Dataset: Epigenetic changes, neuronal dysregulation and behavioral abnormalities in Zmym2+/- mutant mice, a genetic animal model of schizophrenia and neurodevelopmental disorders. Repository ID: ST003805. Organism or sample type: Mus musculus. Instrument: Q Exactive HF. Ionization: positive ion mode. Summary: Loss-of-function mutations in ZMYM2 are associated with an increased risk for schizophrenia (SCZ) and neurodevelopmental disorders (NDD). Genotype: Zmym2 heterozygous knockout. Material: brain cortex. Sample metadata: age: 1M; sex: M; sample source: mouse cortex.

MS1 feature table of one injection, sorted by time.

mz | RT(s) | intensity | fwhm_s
698.099 | 373 | 3.6e5 | 3
168.044 | 373 | 3.4e5 | 4
403.011 | 373 | 3.2e5 | 3
689.586 | 373 | 8.2e5 | 4
299.306 | 373 | 1.9e6 | 3
116.107 | 373 | 1.1e6 | 2
377.055 | 373 | 5.1e5 | 4
466.329 | 374 | 2.2e6 | 3
369.384 | 374 | 1.4e6 | 3
116.107 | 374 | 1.4e6 | 1
80.964 | 374 | 2.6e5 | 3
108.012 | 375 | 3.2e6 | 2
125.091 | 375 | 1.0e6 | 3
385.274 | 375 | 2.9e5 | 3
464.314 | 375 | 2.2e6 | 3
224.113 | 375 | 7.3e5 | 6
251.045 | 375 | 2.9e5 | 1
112.051 | 375 | 2.2e6 | 2
503.297 | 376 | 2.3e6 | 4
240.109 | 376 | 7.5e5 | 4
105.954 | 376 | 2.7e5 | 8
103.956 | 377 | 5.9e5 | 3
112.051 | 377 | 2.3e6 | 3
108.012 | 377 | 1.5e6 | 2
398.033 | 377 | 1.3e6 | 4
523.049 | 377 | 8.3e5 | 5
163.978 | 377 | 6.9e5 | 5
773.077 | 377 | 5.5e5 | 4
273.018 | 377 | 3.4e5 | 5
150.000 | 377 | 2.6e5 | 4
570.283 | 377 | 2.1e6 | 3
145.986 | 377 | 4.2e5 | 8
97.076 | 377 | 3.0e5 | 9
86.060 | 377 | 2.9e5 | 18
271.274 | 377 | 2.7e6 | 1
585.556 | 377 | 2.6e5 | 2
144.175 | 378 | 6.3e5 | 3
84.044 | 378 | 4.1e5 | 9
152.057 | 378 | 3.5e5 | 6
242.114 | 378 | 2.9e5 | 4
